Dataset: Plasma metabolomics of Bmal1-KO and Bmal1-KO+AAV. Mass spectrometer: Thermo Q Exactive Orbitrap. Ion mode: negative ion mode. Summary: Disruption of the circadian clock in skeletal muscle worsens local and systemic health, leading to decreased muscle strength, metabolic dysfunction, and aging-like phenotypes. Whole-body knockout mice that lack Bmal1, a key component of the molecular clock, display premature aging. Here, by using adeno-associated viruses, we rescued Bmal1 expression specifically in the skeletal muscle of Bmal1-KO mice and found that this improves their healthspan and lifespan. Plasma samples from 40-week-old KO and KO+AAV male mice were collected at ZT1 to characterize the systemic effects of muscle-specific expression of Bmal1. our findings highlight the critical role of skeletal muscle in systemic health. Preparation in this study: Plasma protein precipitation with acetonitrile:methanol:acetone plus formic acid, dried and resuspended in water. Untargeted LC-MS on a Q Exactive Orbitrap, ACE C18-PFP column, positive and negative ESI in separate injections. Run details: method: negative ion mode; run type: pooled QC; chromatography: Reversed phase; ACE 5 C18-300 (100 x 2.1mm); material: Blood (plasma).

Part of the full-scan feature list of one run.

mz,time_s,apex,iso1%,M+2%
859.533,963,4.7e4,-,-
297.243,965,2.0e4,-,-
817.582,966,2.6e4,-,-
860.526,966,3.1e4,-,-
409.310,967,6.9e4,-,-
410.314,967,2.2e4,-,-
367.227,968,3.6e4,-,-
253.217,971,2.7e4,-,-
748.571,972,3.8e4,-,-
367.227,974,4.5e4,-,-
368.233,974,3.7e4,35,-
836.582,976,2.2e4,-,-
749.522,978,2.0e4,-,-
279.232,980,4.2e4,-,-
748.524,982,3.5e4,-,-
407.203,983,5.8e4,34,-
742.537,985,1.3e5,48,-
351.251,987,3.4e4,-,-
283.264,989,3.2e4,-,-
353.248,990,3.4e4,34,-
297.243,990,2.2e4,26,-
875.563,991,1.2e5,-,-
876.570,995,5.2e4,41,-
499.212,996,2.4e4,-,-
748.574,998,2.7e4,-,-
535.177,1000,2.1e4,-,-
811.570,1001,1.9e4,-,-
715.510,1004,3.5e4,-,-
197.043,1004,2.0e4,-,-
239.060,1006,9.0e4,-,-
810.567,1006,3.7e4,-,-
123.056,1006,5.0e4,-,-
82.040,1006,2.6e4,-,-
165.040,1006,1.5e5,-,-
655.159,1006,4.2e4,62,43
199.022,1006,2.9e4,-,-
91.021,1006,2.6e4,-,-
223.028,1006,2.2e4,-,-
798.528,1006,2.0e4,-,-
714.507,1007,7.1e4,-,-
155.107,1007,2.2e4,-,-
92.006,1008,4.8e4,-,-
858.684,1008,2.8e4,-,-
211.022,1008,3.2e4,-,-
225.038,1008,2.3e4,-,-
225.074,1008,2.0e4,-,-
135.971,1008,4.7e4,-,-
213.038,1008,2.8e4,-,-
155.071,1009,3.2e4,-,-
740.522,1009,6.1e4,45,-
407.203,1009,3.9e4,30,-
267.085,1009,2.0e4,-,-
242.176,1009,2.8e4,-,-
125.097,1010,2.9e4,-,-
818.532,1010,2.4e4,-,-
199.058,1011,4.9e4,-,-
227.128,1011,2.0e4,-,-
194.924,1011,3.7e4,-,-
147.066,1011,2.0e4,-,-
429.304,1012,5.7e4,29,-
856.600,1012,1.3e5,-,-
145.087,1012,1.7e5,-,-
213.074,1012,4.3e4,-,-
129.019,1012,3.2e4,-,-
833.601,1012,3.2e4,-,-
99.925,1013,1.1e5,-,-
241.105,1013,6.5e4,-,-
118.923,1013,5.9e4,-,-
107.025,1013,5.4e4,-,-
255.085,1013,3.1e4,-,-
92.006,1013,4.9e4,-,-
157.050,1013,4.8e4,-,-
162.982,1013,4.4e4,-,-
149.994,1013,4.2e4,-,-
84.990,1013,2.8e4,-,-
143.035,1014,3.8e4,-,-
201.113,1014,3.3e4,-,-
169.050,1014,2.1e4,-,-
873.559,1014,2.5e4,-,-
857.675,1014,5.0e4,-,-
812.584,1014,2.7e4,-,-
171.027,1014,8.2e4,-,-
192.928,1015,8.1e4,-,-
201.149,1015,4.7e4,-,-
142.996,1015,8.0e4,-,-
213.113,1015,2.1e4,-,-
117.055,1016,1.4e5,-,-
894.546,1016,8.4e4,-,-
215.092,1016,2.0e4,-,-
131.071,1016,1.6e5,-,-
806.579,1016,8.2e4,-,-
853.578,1016,1.6e5,-,-
185.006,1017,6.0e4,-,-
101.933,1017,3.1e4,-,-
90.027,1017,2.1e4,-,-
778.560,1017,5.6e4,47,-
159.102,1017,1.1e5,-,-
148.918,1017,4.3e4,-,-
922.578,1017,4.1e4,-,-
895.550,1017,4.0e4,-,-
99.045,1017,2.5e4,-,-
920.563,1017,2.4e4,-,-
129.976,1018,7.5e4,-,-
857.604,1018,4.4e4,-,-
154.996,1018,4.0e4,-,-
174.121,1018,3.3e4,-,-
127.076,1018,3.2e4,-,-
227.090,1018,3.1e4,-,-
104.953,1018,3.0e4,-,-
113.060,1018,3.0e4,-,-
134.894,1018,2.4e4,-,-
115.003,1018,2.3e4,-,-
87.008,1018,1.3e5,-,-
90.933,1018,2.9e4,-,-
159.066,1019,6.4e4,-,-
183.027,1019,2.6e4,-,-
109.040,1019,2.3e4,-,-
248.960,1019,9.0e4,-,-
171.947,1019,4.4e4,-,-
127.040,1019,3.3e4,-,-
750.542,1019,2.4e4,-,-
142.929,1019,2.2e4,-,-
146.923,1020,1.0e5,-,-
114.934,1020,7.6e4,-,-
801.547,1020,6.0e4,-,-
775.546,1020,4.7e4,-,-
201.113,1020,3.6e4,-,-
227.053,1020,2.7e4,-,-
124.051,1020,2.7e4,-,-
114.019,1020,2.2e4,-,-
886.553,1020,5.8e4,-,-
118.927,1020,3.2e4,-,-
124.015,1021,8.2e4,-,-
141.923,1021,4.4e4,-,-
125.929,1021,4.0e4,-,-
85.004,1021,3.4e4,-,-
207.931,1021,2.5e4,-,-
155.036,1021,2.2e4,-,-
118.004,1021,1.7e5,7,-
89.014,1021,1.6e5,-,-
93.009,1021,1.6e5,4,-
92.025,1021,1.6e5,4,3
122.036,1021,1.2e5,6,-
131.035,1021,1.1e5,-,-
106.041,1021,1.1e5,-,-
103.017,1021,1.1e5,4,6
108.020,1021,9.8e4,3,-
132.020,1021,8.6e4,-,-
123.020,1021,8.2e4,7,-
134.036,1021,8.1e4,-,-
97.004,1021,7.9e4,-,-
141.020,1021,7.8e4,-,-
100.999,1021,7.6e4,-,-
107.012,1021,7.0e4,-,-
121.999,1021,6.9e4,5,8
91.030,1021,6.5e4,-,-
99.020,1021,6.5e4,-,-
118.041,1021,6.2e4,-,-
130.041,1021,6.2e4,7,-
119.025,1021,6.0e4,-,-
94.004,1021,5.9e4,-,-
104.025,1021,5.9e4,-,-
109.004,1021,5.2e4,-,-
133.015,1021,5.2e4,-,-
114.010,1021,5.0e4,12,-
106.017,1021,4.9e4,10,-
131.012,1021,4.8e4,-,-
110.036,1021,4.5e4,-,-
79.017,1021,4.5e4,-,-
144.020,1021,4.3e4,-,-
95.025,1021,4.1e4,-,-
121.004,1021,4.0e4,-,-
147.031,1021,3.7e4,-,-
128.013,1021,3.7e4,-,-
111.020,1021,3.6e4,-,-
82.017,1021,3.3e4,-,-
130.028,1021,3.1e4,-,-
159.031,1021,3.1e4,-,-
144.044,1021,2.9e4,-,-
145.015,1021,2.9e4,-,-
107.996,1021,2.9e4,-,-
119.049,1021,2.8e4,-,-
96.009,1021,2.7e4,-,-
104.012,1021,2.5e4,-,-
146.036,1021,2.5e4,-,-
136.015,1021,2.4e4,-,-
127.932,1021,2.4e4,-,-
102.009,1021,2.3e4,-,-
109.999,1021,2.3e4,-,-
143.939,1021,2.3e4,-,-
142.016,1021,2.2e4,-,-
125.936,1021,2.2e4,-,-
94.040,1021,2.2e4,-,-
79.029,1022,2.5e4,-,-
73.016,1023,2.7e4,-,-
78.022,1025,2.1e4,-,-
87.045,1026,2.9e4,-,-
74.024,1026,2.1e4,-,-
111.008,1030,2.7e4,6,-
111.008,1034,3.3e4,-,-
94.980,1035,4.3e4,-,-
89.024,1038,6.3e4,-,-
91.003,1038,5.5e4,-,-
98.000,1039,2.7e4,-,-
73.016,1039,6.1e4,-,-
73.016,1043,6.0e4,-,-
73.016,1045,6.3e4,-,-
89.024,1047,5.4e4,-,-
73.029,1048,3.5e4,-,-
